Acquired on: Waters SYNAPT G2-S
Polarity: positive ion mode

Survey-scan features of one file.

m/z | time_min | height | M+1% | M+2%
691.651 | 7.78 | 3.4e4 | - | -
1000.717 | 7.83 | 1.9e4 | - | -
1038.809 | 7.91 | 4.6e4 | - | -
689.634 | 7.93 | 2.9e4 | - | -
112.950 | 8.20 | 2.4e4 | - | -
1001.053 | 8.25 | 4.6e4 | - | -
195.921 | 8.28 | 1.5e4 | - | -
130.964 | 8.43 | 1.6e4 | - | -
425.280 | 8.55 | 1.3e4 | - | -
1001.388 | 8.59 | 3.3e4 | - | -
1000.724 | 8.60 | 2.4e4 | - | -
112.950 | 8.67 | 3.6e4 | - | -
190.942 | 8.72 | 1.5e4 | - | -
195.922 | 8.72 | 1.5e4 | - | -
130.963 | 8.74 | 1.8e4 | - | -
1059.049 | 8.80 | 2.3e4 | - | -
183.995 | 8.84 | 9.4e4 | - | -
165.981 | 8.84 | 8.6e4 | - | -
439.299 | 8.86 | 1.5e4 | - | -
1001.384 | 8.94 | 3.7e4 | - | -
1000.724 | 8.94 | 2.8e4 | - | -
423.300 | 9.14 | 2.0e4 | - | -
1000.723 | 9.14 | 1.2e4 | - | -
140.067 | 9.20 | 1.6e4 | - | -
1196.989 | 9.22 | 4.6e4 | - | -
279.122 | 9.22 | 3.0e4 | - | -
190.941 | 9.27 | 1.7e4 | - | -
1001.726 | 9.31 | 2.7e4 | - | -
261.134 | 9.38 | 3.2e4 | - | -
1001.055 | 9.38 | 2.4e4 | - | -
288.320 | 9.46 | 1.1e5 | - | -
693.656 | 9.46 | 2.5e4 | - | -
347.294 | 9.52 | 3.5e4 | - | -
565.439 | 9.54 | 1.8e4 | - | -
561.444 | 9.54 | 1.6e4 | - | -
288.320 | 9.58 | 3.9e5 | 21 | -
230.265 | 9.58 | 3.0e4 | - | -
581.474 | 9.58 | 2.1e4 | - | -
250.200 | 9.63 | 3.5e4 | - | -
1001.385 | 9.63 | 2.5e4 | - | -
245.131 | 9.66 | 2.4e4 | - | -
139.987 | 9.68 | 2.0e4 | - | -
240.252 | 9.71 | 6.0e4 | - | -
365.327 | 9.71 | 3.9e4 | - | -
1000.721 | 9.71 | 1.8e4 | - | -
336.217 | 9.76 | 1.4e4 | - | -
158.156 | 9.79 | 2.0e4 | - | -
109.096 | 9.79 | 1.8e4 | - | -
1001.728 | 9.79 | 1.3e4 | - | -
579.459 | 9.83 | 1.8e4 | - | -
135.115 | 9.86 | 1.5e4 | - | -
325.250 | 9.88 | 5.9e4 | - | -
327.182 | 9.91 | 2.5e4 | - | -
265.278 | 9.98 | 5.3e4 | - | -
409.223 | 10.01 | 2.3e4 | - | -
316.359 | 10.04 | 9.3e4 | - | -
362.347 | 10.08 | 1.9e4 | - | -
723.737 | 10.08 | 1.2e4 | - | -
291.300 | 10.10 | 1.5e4 | - | -
679.611 | 10.11 | 1.6e4 | - | -
337.223 | 10.11 | 1.5e4 | - | -
112.950 | 10.11 | 1.2e4 | - | -
304.335 | 10.13 | 4.2e5 | 22 | -
141.982 | 10.13 | 1.3e4 | - | -
316.359 | 10.15 | 1.2e5 | 19 | -
149.023 | 10.15 | 2.1e4 | - | -
258.303 | 10.15 | 1.9e4 | - | -
179.113 | 10.30 | 2.1e4 | - | -
247.263 | 10.31 | 3.0e4 | - | -
412.441 | 10.43 | 1.9e4 | - | -
688.620 | 10.45 | 3.5e4 | - | -
457.475 | 10.45 | 2.5e4 | - | -
689.635 | 10.47 | 1.4e5 | - | -
124.960 | 10.51 | 1.5e4 | - | -
369.403 | 10.53 | 7.2e4 | - | -
268.290 | 10.53 | 2.0e4 | - | -
121.097 | 10.53 | 1.4e4 | - | -
415.275 | 10.55 | 3.6e5 | 27 | 5
437.263 | 10.55 | 2.4e5 | 26 | 4
119.081 | 10.55 | 1.8e5 | - | -
453.241 | 10.55 | 1.4e5 | 26 | 12
460.345 | 10.55 | 5.2e4 | 30 | -
183.087 | 10.62 | 1.3e5 | 14 | -
105.027 | 10.62 | 6.7e4 | - | -
332.373 | 10.63 | 1.7e5 | 25 | -
1001.720 | 10.63 | 1.8e4 | - | -
402.417 | 10.65 | 4.1e4 | - | -
705.634 | 10.65 | 3.3e4 | - | -
706.621 | 10.65 | 1.9e4 | - | -
219.189 | 10.72 | 2.2e4 | - | -
284.361 | 10.72 | 1.3e4 | - | -
167.074 | 10.82 | 6.9e4 | - | -
1000.719 | 10.82 | 1.5e4 | - | -
149.060 | 10.83 | 1.6e4 | - | -
429.440 | 10.83 | 1.2e4 | - | -
326.418 | 10.85 | 4.2e4 | - | -
440.480 | 10.94 | 3.3e5 | 29 | -
340.365 | 10.94 | 1.5e4 | - | -
731.662 | 10.99 | 3.6e4 | - | -
719.622 | 10.99 | 2.1e4 | - | -
711.630 | 10.99 | 1.7e4 | - | -
745.638 | 10.99 | 1.6e4 | - | -
727.625 | 10.99 | 1.4e4 | - | -
823.494 | 11.05 | 1.9e4 | - | -
818.537 | 11.05 | 1.8e4 | - | -
360.411 | 11.10 | 3.0e4 | - | -
430.456 | 11.12 | 3.0e4 | - | -
706.618 | 11.17 | 1.3e4 | - | -
662.601 | 11.22 | 1.6e4 | - | -
871.782 | 11.24 | 1.2e4 | - | -
661.597 | 11.34 | 3.7e4 | - | -
327.118 | 11.34 | 2.2e4 | - | -
664.618 | 11.35 | 1.7e4 | - | -
468.519 | 11.39 | 1.2e5 | 34 | -
517.480 | 11.46 | 3.1e4 | 36 | -
235.188 | 11.52 | 3.2e4 | - | -
703.620 | 11.54 | 1.3e4 | 58 | -
705.614 | 11.56 | 2.2e4 | - | -
690.639 | 11.62 | 6.1e4 | - | -
663.614 | 11.66 | 3.6e4 | - | -
685.603 | 11.66 | 2.0e4 | 48 | -
483.450 | 11.71 | 1.4e4 | - | -
892.742 | 11.72 | 1.2e4 | - | -
708.686 | 11.74 | 5.9e5 | 43 | 11
690.673 | 11.74 | 1.2e4 | - | -
848.702 | 11.76 | 1.5e4 | 56 | -
229.160 | 11.78 | 2.4e4 | - | -
804.663 | 11.78 | 1.2e4 | - | -
399.309 | 11.79 | 1.3e5 | - | -
395.264 | 11.81 | 2.3e4 | - | -
687.599 | 11.83 | 3.9e4 | - | -
343.356 | 11.83 | 1.3e4 | - | -
609.625 | 11.86 | 5.8e4 | - | -
384.374 | 11.86 | 1.7e4 | - | -
633.593 | 11.86 | 1.2e4 | - | -
707.632 | 11.87 | 7.1e4 | 50 | 19
763.730 | 11.87 | 5.4e4 | - | -
705.623 | 11.87 | 5.4e4 | - | -
819.769 | 11.87 | 4.3e4 | - | -
713.643 | 11.87 | 3.7e4 | 28 | -
621.592 | 11.87 | 3.4e4 | 40 | -
729.641 | 11.87 | 3.0e4 | 44 | -
955.903 | 11.87 | 2.8e4 | - | -
813.758 | 11.87 | 2.8e4 | - | -
777.708 | 11.87 | 2.8e4 | - | -
975.928 | 11.87 | 2.6e4 | - | -
779.713 | 11.87 | 2.6e4 | - | -
831.779 | 11.87 | 2.5e4 | 64 | -
875.819 | 11.87 | 2.4e4 | - | -
859.773 | 11.87 | 2.4e4 | - | -
757.682 | 11.87 | 2.4e4 | - | -
847.776 | 11.87 | 2.4e4 | - | -
821.772 | 11.87 | 2.2e4 | - | -
717.637 | 11.87 | 2.2e4 | - | -
758.686 | 11.87 | 2.2e4 | - | -
833.791 | 11.87 | 2.1e4 | - | -
785.720 | 11.87 | 2.0e4 | - | -
742.687 | 11.87 | 2.0e4 | - | -
760.744 | 11.87 | 2.0e4 | - | -
804.738 | 11.87 | 1.9e4 | - | -
919.858 | 11.87 | 1.8e4 | - | -
370.406 | 11.87 | 1.8e4 | - | -
755.663 | 11.87 | 1.8e4 | - | -
1017.953 | 11.87 | 1.8e4 | - | -
776.738 | 11.87 | 1.8e4 | - | -
703.656 | 11.87 | 1.8e4 | - | -
1015.943 | 11.87 | 1.8e4 | - | -
775.735 | 11.87 | 1.7e4 | - | -
787.698 | 11.87 | 1.7e4 | - | -
704.698 | 11.87 | 1.7e4 | - | -
998.925 | 11.87 | 1.7e4 | - | -
790.758 | 11.87 | 1.6e4 | - | -
725.604 | 11.87 | 1.6e4 | - | -
781.726 | 11.87 | 1.5e4 | - | -
917.838 | 11.87 | 1.5e4 | - | -
771.702 | 11.87 | 1.5e4 | - | -
831.738 | 11.87 | 1.5e4 | - | -
269.201 | 11.87 | 1.4e4 | - | -
706.639 | 11.87 | 1.4e4 | - | -
825.762 | 11.87 | 1.4e4 | - | -
1000.943 | 11.87 | 1.3e4 | - | -
830.765 | 11.87 | 1.3e4 | - | -
749.675 | 11.87 | 1.3e4 | - | -
732.662 | 11.87 | 1.2e4 | - | -
853.771 | 11.87 | 1.2e4 | - | -
827.743 | 11.87 | 1.2e4 | - | -
365.282 | 11.89 | 2.2e4 | - | -
277.244 | 11.89 | 1.9e4 | - | -
551.529 | 11.89 | 1.2e4 | - | -
341.349 | 11.91 | 4.2e5 | 22 | -
575.537 | 11.92 | 1.3e4 | - | -
383.371 | 11.94 | 7.1e4 | - | -
610.629 | 11.94 | 2.4e4 | 42 | -
369.314 | 11.94 | 2.3e4 | - | -
705.638 | 11.94 | 1.5e4 | - | -
227.144 | 11.94 | 1.3e4 | - | -
667.590 | 11.96 | 1.7e4 | - | -
687.616 | 11.99 | 7.1e4 | - | -
351.300 | 11.99 | 4.0e4 | - | -
314.314 | 11.99 | 3.4e4 | - | -
